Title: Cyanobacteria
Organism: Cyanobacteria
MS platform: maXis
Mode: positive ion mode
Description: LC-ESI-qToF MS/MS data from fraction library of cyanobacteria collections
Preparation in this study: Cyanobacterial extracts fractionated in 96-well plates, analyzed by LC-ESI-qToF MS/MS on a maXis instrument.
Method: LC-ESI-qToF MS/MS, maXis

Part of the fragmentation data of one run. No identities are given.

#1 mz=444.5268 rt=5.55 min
315.1788: 100
427.3043: 96
428.3110: 25
233.1879: 13
365.1416: 12
121.0645: 12
442.2538: 12
166.0900: 11
277.2151: 10
317.1833: 10
419.1827: 10
240.9778: 8
316.1803: 8
401.1702: 8
337.1721: 8
148.0846: 7
368.1403: 7
149.0948: 7

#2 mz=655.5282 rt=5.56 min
568.2247: 100
523.2017: 92
553.2093: 84
554.2031: 63
525.2123: 53
541.2422: 44
611.2385: 41
540.2327: 37
567.2436: 36
271.1736: 35
351.1302: 34
479.1809: 34
147.0802: 34
596.2144: 34
135.1133: 33
533.2188: 32
566.2268: 31
550.2277: 31

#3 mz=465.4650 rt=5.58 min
245.1192: 100
419.1674: 73
421.2291: 65
444.2880: 57
258.9992: 49
312.1697: 49
372.1677: 49
307.7102: 48
187.1302: 47
108.0866: 46
390.1848: 43
139.1116: 42
401.1681: 42
406.1617: 41
435.6982: 41
324.6785: 41
307.1555: 40
357.1328: 40

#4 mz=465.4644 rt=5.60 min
380.2611: 100
290.1524: 95
352.1862: 93
429.6882: 92
443.1961: 86
383.1483: 82
346.1368: 76
303.1130: 75
431.6951: 74
433.7648: 71
462.3308: 68
145.0135: 64
379.1987: 64
444.2712: 64
339.0653: 63
401.1741: 62
455.1920: 61
224.0437: 59

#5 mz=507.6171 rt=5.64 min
235.1424: 100
217.1323: 59
371.1602: 58
190.1210: 41
200.1003: 39
433.1351: 37
363.2495: 37
504.2011: 33
504.3620: 31
355.0975: 29
371.7648: 27
442.1934: 27
410.3028: 27
243.1666: 26
123.1171: 25
439.2149: 25
284.9359: 24
290.9427: 24

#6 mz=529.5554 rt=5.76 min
432.2724: 100
388.2898: 12
406.1701: 11
377.6855: 11
462.1900: 10
515.3497: 10
450.1248: 10
496.7364: 10
297.0364: 10
527.3555: 10
526.2998: 9
201.1263: 9
519.7615: 9
527.2235: 9
527.2689: 9
433.2758: 9
242.1687: 9
527.7756: 9

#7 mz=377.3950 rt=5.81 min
190.0022: 100
313.9586: 88
208.8380: 85
307.0163: 85
375.2590: 83
327.2223: 76
330.8534: 74
96.0753: 73
91.0521: 71
331.2155: 68
318.6796: 67
155.0824: 65
298.9393: 65
204.0776: 62
172.1530: 59
227.0772: 58
257.0178: 58
299.2732: 58

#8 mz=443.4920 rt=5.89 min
383.1512: 100
315.1843: 98
313.2758: 77
365.1452: 71
265.1780: 59
404.6917: 58
296.7312: 55
393.2254: 53
153.1285: 52
391.9914: 52
273.0743: 50
178.0138: 47
306.1243: 46
427.2008: 45
272.2102: 44
210.0966: 43
374.4248: 42
412.2765: 42

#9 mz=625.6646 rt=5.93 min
265.1785: 100
372.1755: 87
623.4139: 74
462.2422: 65
609.8642: 60
123.1174: 57
447.1795: 55
554.3151: 52
425.1353: 51
297.1741: 49
141.9947: 47
578.3555: 47
383.2036: 46
214.1281: 45
346.1525: 45
567.5247: 45
339.1577: 44
347.2269: 44

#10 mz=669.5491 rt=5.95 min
568.2280: 100
569.2328: 72
539.2332: 69
523.1917: 62
534.2200: 56
533.2191: 52
553.2110: 44
551.2249: 40
524.2114: 38
536.2019: 38
519.1951: 34
652.2509: 33
524.2491: 33
540.2361: 33
510.2188: 31
629.3979: 31
554.2048: 30
509.2043: 29

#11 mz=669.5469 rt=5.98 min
568.2286: 100
569.2385: 81
539.2235: 69
533.2305: 64
523.1873: 58
551.2327: 54
553.2053: 52
563.1912: 45
371.1599: 43
467.2386: 42
524.1984: 41
509.2118: 39
554.2147: 38
507.2328: 37
565.7140: 37
525.2313: 36
535.1985: 36
551.3920: 36

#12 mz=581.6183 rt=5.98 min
578.3685: 100
343.2221: 77
569.8723: 77
245.1255: 75
515.3097: 69
243.2070: 68
183.0964: 61
329.1218: 61
579.2319: 60
134.0930: 59
188.1088: 59
463.2127: 57
261.2169: 56
342.1885: 56
365.1464: 56
522.5186: 56
565.7661: 56
272.1805: 55

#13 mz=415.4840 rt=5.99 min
140.9648: 100
319.2034: 94
304.2296: 89
323.8903: 81
360.3326: 79
320.0876: 77
329.1507: 77
413.7523: 74
139.0060: 73
311.1019: 69
372.1613: 69
384.2333: 69
333.2209: 68
158.8316: 66
363.0383: 66
373.2627: 66
413.1939: 66
313.1867: 61

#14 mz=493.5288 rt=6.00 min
313.2715: 100
239.2371: 41
331.2828: 29
314.2767: 14
332.2838: 12
257.2480: 9
240.2388: 7
424.1820: 7
221.2250: 6
109.1001: 6
288.9196: 6
315.2746: 5
269.2110: 5
95.0481: 5
467.8795: 5
388.1513: 5
435.2247: 5
313.1372: 4

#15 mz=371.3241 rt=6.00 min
328.1909: 100
269.1326: 81
179.1745: 80
350.7611: 77
224.1241: 74
369.2073: 74
135.1156: 70
332.2154: 68
160.1181: 67
189.0897: 67
327.1644: 67
291.1667: 65
258.2770: 64
295.2725: 64
307.0543: 64
294.2135: 62
294.9512: 62
161.1269: 61

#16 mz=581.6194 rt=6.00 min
515.3215: 100
516.3221: 41
575.3956: 28
371.1538: 25
538.2476: 25
579.9294: 25
247.1514: 24
537.3022: 24
184.0237: 23
450.1961: 23
481.2234: 23
411.3231: 22
447.8349: 22
483.2577: 22
98.9776: 21
338.3035: 21
400.2084: 21
537.2397: 21

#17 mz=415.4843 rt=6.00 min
390.6526: 100
413.7238: 89
413.2601: 81
358.1675: 80
234.2178: 77
413.7602: 73
317.2068: 72
177.1200: 70
332.1827: 70
344.9641: 70
399.2814: 69
257.0782: 66
223.0173: 64
373.1579: 64
176.1494: 63
297.2590: 63
365.1530: 63
280.1962: 61

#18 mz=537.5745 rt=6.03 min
145.1007: 100
425.2039: 67
395.2796: 62
443.3154: 60
535.9131: 60
280.3294: 57
330.9436: 57
375.2535: 57
294.9649: 56
169.1194: 55
262.2437: 55
410.1697: 55
111.1134: 54
440.2956: 53
535.7786: 53
248.0814: 51
250.1196: 51
366.2642: 51

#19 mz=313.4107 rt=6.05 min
266.1389: 100
239.2376: 83
160.9694: 63
300.2479: 59
207.0015: 57
299.0870: 55
244.2072: 54
146.9354: 53
257.2514: 53
135.0208: 52
109.1011: 48
267.1451: 48
188.9475: 47
251.2444: 47
149.0574: 46
258.2536: 46
269.1914: 46
137.1308: 44

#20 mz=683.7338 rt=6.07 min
328.2059: 100
593.2896: 82
136.9772: 78
673.3517: 76
241.0893: 71
569.2759: 71
572.3171: 71
254.9072: 69
329.2232: 69
257.1104: 68
452.2299: 68
510.1439: 68
201.1462: 65
407.1334: 65
436.2596: 65
341.1745: 64
362.9326: 64
531.3118: 64

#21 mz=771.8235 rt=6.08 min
615.0735: 100
515.3384: 88
583.3519: 85
397.1219: 83
408.1860: 83
189.0900: 81
497.3488: 81
752.8292: 81
757.2590: 80
351.9664: 78
528.3209: 76
619.3992: 76
324.1557: 75
346.1668: 75
309.1574: 73
700.0588: 73
495.2520: 71
735.0764: 71

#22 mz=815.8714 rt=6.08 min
515.3143: 100
313.2680: 88
125.0456: 62
620.3405: 60
446.1402: 56
812.4843: 56
712.1407: 55
273.1008: 54
574.3516: 53
163.0703: 52
425.3194: 52
353.2668: 51
796.2643: 51
636.8536: 50
531.2338: 49
475.3517: 47
650.8190: 47
787.8082: 47

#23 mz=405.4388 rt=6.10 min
403.3513: 100
334.1338: 74
372.2413: 69
226.1817: 67
397.7290: 66
347.2155: 65
327.1578: 63
313.7614: 59
330.2083: 59
363.1489: 59
157.1012: 57
293.1357: 56
361.2932: 56
276.2106: 55
347.1257: 55
98.9738: 53
201.1519: 52
373.2209: 52

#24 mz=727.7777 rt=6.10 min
313.2774: 100
725.4011: 71
159.1104: 69
377.1987: 69
375.1995: 66
294.2106: 62
494.8006: 62
257.0723: 60
254.1550: 58
447.0024: 58
371.2208: 56
204.0835: 55
485.0187: 55
497.3135: 55
609.3429: 54
641.6282: 54
225.1087: 53
711.4615: 53

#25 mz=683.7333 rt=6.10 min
158.9698: 100
152.0692: 88
317.2251: 85
681.3973: 84
681.9975: 79
188.0654: 76
620.7374: 76
506.7834: 74
206.9647: 69
438.2487: 68
671.3707: 68
452.2513: 65
183.1694: 63
626.2276: 63
430.2790: 62
225.0430: 60
305.2757: 60
679.1009: 60

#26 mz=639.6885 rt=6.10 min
637.3455: 100
554.2467: 92
269.1919: 77
599.8657: 74
590.2209: 73
359.2234: 68
501.2484: 68
115.0728: 65
426.3174: 65
207.8731: 62
570.8616: 62
362.9176: 60
615.2465: 60
455.3244: 59
455.8044: 59
472.0863: 59
446.2538: 58
161.1373: 56

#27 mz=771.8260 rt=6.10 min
685.3679: 100
184.0160: 75
229.0547: 73
535.3190: 68
472.1901: 67
261.0436: 62
587.1841: 62
289.1809: 59
534.2653: 57
683.3857: 57
370.3778: 56
414.2995: 56
526.2604: 56
540.7562: 56
652.7955: 56
343.2299: 54
121.1010: 53
708.1588: 53

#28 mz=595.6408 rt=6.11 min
520.6788: 100
566.2640: 100
365.1461: 98
350.6910: 95
535.3513: 95
584.2802: 95
569.8114: 93
379.2381: 89
434.7275: 89
534.2699: 87
170.9933: 85
297.1635: 82
509.2501: 82
251.1692: 80
286.1772: 80
340.0889: 76
498.4679: 75
510.2520: 75

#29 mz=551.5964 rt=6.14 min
512.3173: 100
549.3625: 54
479.2584: 37
231.1526: 28
288.9307: 28
511.5790: 28
512.8210: 28
313.2788: 28
251.1030: 26
487.3135: 25
476.5675: 25
548.2226: 24
125.0569: 24
534.1412: 22
529.5020: 21
254.2407: 21
306.1804: 21
498.2593: 21

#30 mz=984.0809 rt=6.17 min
794.0433: 100
653.6403: 95
804.9586: 93
861.2360: 93
340.2067: 89
890.7171: 89
163.1061: 88
841.4323: 88
722.3576: 86
415.1428: 84
314.2765: 82
515.3235: 82
964.2473: 82
834.3361: 80
390.1269: 79
539.2539: 77
313.0888: 75
324.9053: 75

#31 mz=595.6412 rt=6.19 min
593.3618: 100
332.1731: 87
394.4230: 83
431.9695: 82
111.0446: 79
189.0466: 77
470.4630: 77
371.1613: 72
530.3364: 70
142.0612: 69
155.0927: 69
288.9243: 69
173.1522: 68
330.1489: 66
113.9806: 65
156.0980: 65
317.1761: 65
344.2820: 65

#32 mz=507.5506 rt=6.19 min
243.1172: 100
155.0679: 80
235.1392: 71
307.9522: 59
505.3003: 59
435.2455: 52
247.1054: 47
371.1601: 47
460.2426: 47
424.2048: 46
431.7132: 46
143.0662: 44
316.6553: 44
162.9716: 43
199.8196: 42
220.9310: 42
293.2188: 42
333.1675: 42

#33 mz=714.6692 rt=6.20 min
711.4354: 100
564.3300: 93
223.1073: 81
375.2018: 77
531.1157: 77
440.8653: 73
624.2932: 71
226.9500: 70
483.7933: 67
169.1589: 66
467.2788: 66
409.6717: 64
438.8538: 64
344.1602: 63
357.1039: 63
616.4476: 63
659.7548: 62
221.2328: 60

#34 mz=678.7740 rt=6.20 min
247.2051: 100
597.3246: 99
331.1729: 78
353.2114: 71
121.0596: 58
557.3181: 50
351.2433: 45
196.0933: 43
133.0824: 42
341.2979: 42
243.1395: 41
410.0383: 41
339.2680: 40
216.0573: 39
529.2280: 39
612.8611: 39
408.1426: 38
405.1933: 37

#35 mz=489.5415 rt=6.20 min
365.1383: 100
383.1522: 71
327.2160: 69
406.1632: 62
408.1719: 62
420.2551: 54
447.2178: 54
409.2529: 51
298.3040: 46
470.3810: 46
337.1894: 45
241.0713: 44
283.1996: 44
271.1745: 43
322.1961: 43
409.1436: 43
191.1069: 42
411.1995: 42

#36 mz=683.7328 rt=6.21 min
565.2006: 100
680.4738: 80
597.3234: 76
199.0944: 73

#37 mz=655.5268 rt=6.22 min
568.2303: 100
569.2400: 48
509.2186: 36
519.2017: 25
570.2342: 24
653.2582: 24
321.1252: 22
520.1978: 18
653.2108: 17
582.2075: 17
265.1461: 16
604.8232: 15
524.2452: 14
112.0744: 13
159.1181: 13
652.2879: 13
377.7945: 13
176.1447: 12

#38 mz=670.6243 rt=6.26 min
667.4120: 100
668.4013: 96
646.2288: 65
190.0848: 63
583.2374: 60
595.2182: 55
251.1252: 51
518.1985: 49
579.1885: 49
609.2404: 48
447.3142: 47
576.1946: 45
568.2266: 45
652.2369: 45
640.3794: 44
641.3718: 44
502.3053: 42
550.1348: 42

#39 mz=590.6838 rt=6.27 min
273.2228: 100
447.2659: 89
574.3994: 80
509.2687: 77
313.2758: 76
573.3978: 75
291.2309: 71
313.1839: 56
572.3547: 54
165.0918: 53
133.0841: 52
268.0996: 51
576.7631: 51
248.2210: 49
478.2113: 49
547.3381: 49
152.8998: 48
170.0917: 48

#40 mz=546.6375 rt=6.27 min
529.3719: 100
235.1408: 49
335.2590: 48
155.0728: 47
530.3742: 45
142.0848: 44
291.2292: 40
529.4310: 39
133.0839: 38
482.4852: 38
282.2759: 37
361.9557: 37
221.1320: 36
287.1536: 36
480.0014: 36
389.3295: 35
479.2633: 35
171.0663: 35

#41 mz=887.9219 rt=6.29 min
263.1502: 100
301.1426: 94
210.1629: 82
842.8455: 77
385.1780: 74
480.8684: 74
196.1373: 72
399.1943: 72
862.5079: 72
125.0611: 71
522.2278: 71
707.7557: 71
247.0891: 69
332.1623: 68
353.1693: 68
595.2490: 68
640.8063: 68
305.1572: 66

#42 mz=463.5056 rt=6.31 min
111.0401: 100
199.0983: 63
156.0714: 50
377.2019: 47
289.0315: 44
329.1975: 43
390.2084: 41
429.2964: 40
142.0536: 37
301.1174: 35
418.7253: 35
220.9805: 35
446.6651: 34
331.3021: 33
186.0798: 32
347.7564: 32
363.2771: 32
207.0931: 31

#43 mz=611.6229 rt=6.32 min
301.1402: 100
464.2453: 93
565.3258: 87
494.0918: 84
321.7272: 81
379.1057: 81
574.1028: 81
253.1910: 79
241.1013: 78
359.1285: 78
363.7514: 76
571.1649: 73
341.1202: 70
397.7402: 69
566.2061: 69
431.9804: 67
489.9737: 66
566.2582: 66

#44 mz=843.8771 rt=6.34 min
840.5588: 100
576.7139: 72
730.6852: 69
245.1815: 68
587.4387: 67
841.4672: 67
371.8799: 64
452.2125: 64
299.2007: 63
313.2782: 62
236.9299: 60
670.4368: 60
191.1063: 59
339.1973: 59
791.7385: 59
156.0925: 58
573.2404: 58
275.1959: 55

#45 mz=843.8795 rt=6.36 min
839.5623: 100
840.5634: 79
841.4456: 61
248.2159: 57
593.3377: 52
87.0394: 51
564.8143: 51
569.1084: 51
655.0681: 51
204.9508: 50
457.3251: 49
653.1495: 49
747.0076: 49
109.1026: 48
189.0950: 48
775.5432: 48
610.3288: 47
701.9115: 47

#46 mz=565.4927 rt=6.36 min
550.2261: 100
521.2148: 69
463.2126: 61
522.2299: 37
547.2289: 36
551.2251: 33
524.2331: 31
537.2448: 31
549.9553: 30
552.2191: 29
243.1012: 28
367.3347: 26
434.9794: 25
119.0857: 24
216.1001: 24
418.0817: 24
506.3654: 24
507.1989: 24

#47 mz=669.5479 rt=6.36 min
582.2459: 100
667.4018: 82
567.2218: 64
667.2401: 49
583.2518: 34
553.2494: 34
534.2143: 31
535.2300: 27
554.2408: 25
580.2301: 24
610.2302: 22
555.2527: 21
565.2061: 19
581.2300: 19
489.1880: 19
568.2283: 19
539.2296: 18
516.1556: 17

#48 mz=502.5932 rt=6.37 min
485.3421: 100
359.2080: 76
421.2168: 57
486.3483: 42
500.3940: 31
209.1166: 24
244.0888: 24
237.1501: 24
362.2269: 23
420.1849: 23
214.9229: 23
248.2096: 22
375.2484: 22
184.0020: 21
177.1130: 21
257.1353: 21
406.7751: 21
486.4119: 21

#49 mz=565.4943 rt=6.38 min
550.2156: 100
521.2190: 45
522.2217: 39
551.2236: 31
563.3501: 26
479.2050: 24
536.2443: 23
493.2637: 21
463.2165: 21
563.3976: 21
562.3985: 20
493.2181: 20
523.2267: 20
494.2488: 19
450.1907: 18
547.2302: 17
296.1066: 16
537.2443: 16

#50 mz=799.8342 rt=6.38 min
183.1120: 100
429.3240: 95
746.7019: 95
796.5525: 90
786.3479: 83
466.3386: 81
622.2078: 81
505.2860: 80
784.5299: 80
516.3176: 78
519.7687: 78
737.3140: 78
135.0852: 76
119.0855: 75
314.2748: 75
363.2534: 73
419.1884: 73
489.0566: 73

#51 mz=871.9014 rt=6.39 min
453.2103: 100
254.9284: 95
800.4738: 89
215.0714: 83
269.0536: 80
360.8756: 80
145.0965: 78
332.8894: 77
552.7205: 77
498.3146: 73
347.2102: 72
384.0800: 72
559.2516: 70
288.9178: 69
760.9007: 69
842.4323: 69
147.0459: 67
863.7031: 67

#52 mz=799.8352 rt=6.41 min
221.1956: 100
744.2506: 95
372.6538: 94
231.0907: 90
796.5631: 86
784.7518: 83
470.1486: 81
770.4637: 79
213.0680: 76
227.1270: 76
483.3695: 75
776.9617: 75
177.1140: 73
296.1131: 73
695.4296: 73
746.6628: 73
178.1031: 71
797.5171: 71

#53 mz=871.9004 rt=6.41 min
365.1972: 100
372.2199: 98
564.8221: 96
213.1697: 95
537.3066: 91
539.2640: 89
296.0891: 87
164.0695: 86
621.1650: 86
230.9969: 84
739.0322: 82
791.3544: 80
299.1890: 79
853.4984: 77
765.4843: 75
293.1348: 73
741.0187: 73
800.5724: 73

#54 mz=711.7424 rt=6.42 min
709.4912: 100
393.3063: 61
497.3194: 50
708.5305: 50
185.0150: 49
214.9339: 49
263.1876: 46
649.4608: 45
494.2003: 42
541.3177: 41
639.2526: 41
572.7615: 40
199.9137: 39
545.5760: 39
150.1384: 38
219.1376: 38
313.2733: 38
377.3201: 38

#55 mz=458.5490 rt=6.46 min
441.3209: 100
315.1794: 70
442.3232: 48
156.0697: 26
209.1131: 24
337.1600: 24
316.1873: 20
455.3494: 19
230.1663: 18
315.2220: 18
251.0924: 16
383.2460: 16
247.2059: 16
98.9595: 16
121.1048: 15
243.1163: 15
420.2158: 15
417.1877: 15

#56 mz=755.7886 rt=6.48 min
549.2788: 100
751.4891: 100
556.8738: 98
753.4443: 92
155.0721: 90
521.2631: 90
573.8256: 88
413.2256: 87
713.1109: 84
208.1710: 79
367.2736: 79
546.3680: 79
707.1797: 79
271.1520: 75
327.1496: 75
180.1143: 74
694.9855: 74
491.2071: 72

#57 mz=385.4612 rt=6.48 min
383.1699: 100
383.1997: 95
329.1357: 62
117.0726: 60
173.0650: 60
359.2261: 56
142.9347: 52
290.1554: 51
215.1797: 50
121.0984: 49
295.1252: 49
175.8061: 46
308.9047: 46
110.9078: 45
233.0617: 45
235.1411: 45
382.9154: 45
141.0496: 44

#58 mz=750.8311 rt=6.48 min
233.1912: 100
159.1098: 87
165.0911: 75
404.8709: 68
278.2165: 64
621.7918: 62
173.0859: 59
155.0746: 57
557.3247: 56
734.5242: 56
277.2164: 55
748.5529: 55
231.1774: 53
269.9621: 53
358.9508: 53
541.1942: 53
592.3335: 53
335.0609: 52

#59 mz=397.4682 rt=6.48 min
271.1535: 100
165.0906: 24
272.1556: 19
291.2377: 17
207.1008: 16
183.0982: 15
319.2248: 13
258.0774: 12
170.9979: 12
173.0807: 12
395.2013: 12
334.1764: 11
119.0866: 10
169.0869: 10
357.2338: 10
395.2356: 10
239.2403: 9
101.0211: 9

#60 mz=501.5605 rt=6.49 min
485.3442: 100
359.2014: 74
415.1808: 62
397.1691: 59
177.1103: 55
360.2036: 51
253.1179: 46
257.1417: 42
343.1552: 40
131.0843: 39
193.1138: 39
330.1545: 39
491.1762: 39
445.3365: 38
487.3250: 37
247.2012: 36
331.1858: 36
464.3004: 36

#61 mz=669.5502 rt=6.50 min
667.4026: 100
582.2490: 26
567.2214: 19
554.2432: 19
583.2455: 16
667.2461: 16
518.1911: 11
666.4657: 10
568.2356: 9
523.2373: 8
565.2368: 8
553.2417: 8
609.2335: 8
544.2217: 7
226.9498: 7
539.2240: 7
158.9971: 7
445.1942: 6

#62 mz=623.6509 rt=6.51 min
313.2696: 100
415.3644: 91
620.4230: 90
109.0652: 78
476.7053: 75
107.0856: 72
386.1935: 72
566.9874: 72
272.2033: 71
581.2381: 71
387.1483: 69
329.2190: 68
448.2770: 68
314.2852: 66
366.6793: 66
278.8985: 65
608.8259: 65
385.1658: 63

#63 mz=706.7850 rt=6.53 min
233.1910: 100
376.2556: 96
648.8043: 79
496.2437: 71
262.9305: 67
689.4433: 67
219.1179: 65
136.0865: 64
185.1186: 64
190.0788: 64
196.1204: 64
703.4139: 64
311.8674: 63
234.1477: 61
457.2277: 61
275.2321: 60
351.1898: 60
619.5617: 60

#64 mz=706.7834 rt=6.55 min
277.2130: 100
233.1921: 85
165.0938: 81
147.0778: 69
493.3354: 61
217.1722: 60
217.1311: 57
163.1157: 55
703.4415: 55
203.2141: 51
367.8232: 50
690.3303: 50
135.0785: 49
177.1130: 49
147.1114: 48
322.2555: 48
668.4180: 48
169.1193: 47

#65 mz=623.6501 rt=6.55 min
621.4233: 100
266.1246: 77
609.9015: 75
280.1627: 74
549.3258: 73
193.1361: 71
621.8815: 71
374.0508: 68
214.9230: 67
313.2744: 67
420.0290: 67
227.1218: 64
287.1467: 64
530.5908: 64
563.3353: 63
202.1291: 62
241.1104: 62
243.1230: 62

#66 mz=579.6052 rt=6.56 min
493.3089: 100
494.1357: 75
285.1877: 65
321.1776: 65
508.6742: 65
315.1494: 61
167.0863: 59
488.3054: 59
133.0855: 58
235.0589: 58
535.1796: 58
568.1866: 58
209.0563: 56
419.2137: 56
428.7397: 56
383.1922: 54
560.3215: 53
413.2623: 52

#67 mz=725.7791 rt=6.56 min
386.1717: 100
155.0400: 75
162.9963: 75
605.4476: 73
377.1939: 70
399.1023: 68
181.1252: 65
427.7432: 63
280.8926: 62
497.3034: 62
558.5048: 62
334.2239: 61
723.4994: 59
433.0768: 57
433.4081: 57
307.1587: 56
387.2500: 56
121.1007: 54

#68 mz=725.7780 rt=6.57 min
288.9297: 100
208.0217: 81
187.1572: 78
664.7494: 78
430.2281: 76
371.1506: 75
603.7982: 75
211.1415: 73
479.3675: 71
200.1563: 70
506.3832: 70
531.1956: 70
602.1907: 70
355.2133: 68
668.5976: 68
619.9672: 67
708.4371: 67
62.9812: 65

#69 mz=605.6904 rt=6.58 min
433.3623: 100
235.1381: 95
117.0597: 93
602.4348: 86
250.1697: 85
601.3608: 83
168.1399: 81
555.8647: 81
558.8195: 81
213.0890: 79
602.3644: 79
327.2359: 78
174.1005: 76
179.1728: 76
384.7086: 76
423.3507: 74
522.3221: 74
218.0761: 72

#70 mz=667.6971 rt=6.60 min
155.0677: 100
568.2369: 86
665.4898: 85
569.2266: 60
608.3883: 50
665.4420: 47
243.1135: 46
417.2081: 45
630.3903: 45
567.2229: 44
665.2151: 44
385.1472: 43
645.8366: 42
582.2469: 41
329.1573: 40
309.1600: 37
328.1436: 37
552.8007: 35

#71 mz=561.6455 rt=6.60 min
559.3552: 100
511.7301: 65
451.7083: 57
331.1893: 54
437.8058: 53
492.2263: 51
514.9492: 51
235.2021: 49
389.2689: 49
245.1312: 48
446.2187: 46
533.3624: 46
194.9543: 45
476.1966: 45
539.3394: 45
233.1832: 44
263.2012: 44
289.1157: 44

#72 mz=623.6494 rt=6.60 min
459.4394: 100
405.4080: 29
441.4290: 23
423.4187: 17
460.4428: 14
461.4578: 13
149.0581: 12
406.4066: 12
387.3971: 12
424.4189: 12
534.7787: 10
586.2759: 10
179.1727: 10
369.0145: 9
386.1579: 9
248.0967: 9
111.1195: 9
358.2085: 9

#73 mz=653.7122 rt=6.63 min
650.5479: 100
226.9537: 85
385.1788: 85
302.1467: 80
311.2628: 80
329.1644: 80
144.1003: 75
391.1792: 75
417.7031: 75
304.1770: 74
419.2377: 74
551.3381: 74
282.3214: 72
343.1661: 72
476.3094: 72
466.2102: 70
541.3004: 70
570.1276: 70

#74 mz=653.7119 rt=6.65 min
488.3087: 100
652.2079: 98
298.3639: 97
333.1545: 97
549.2546: 97
596.8984: 93
397.7549: 89
523.1857: 89
553.2350: 88
587.3790: 86
370.2000: 84
479.2514: 84
513.2655: 84
228.1360: 82
536.2331: 81
295.1076: 79
332.1455: 77
484.2061: 77
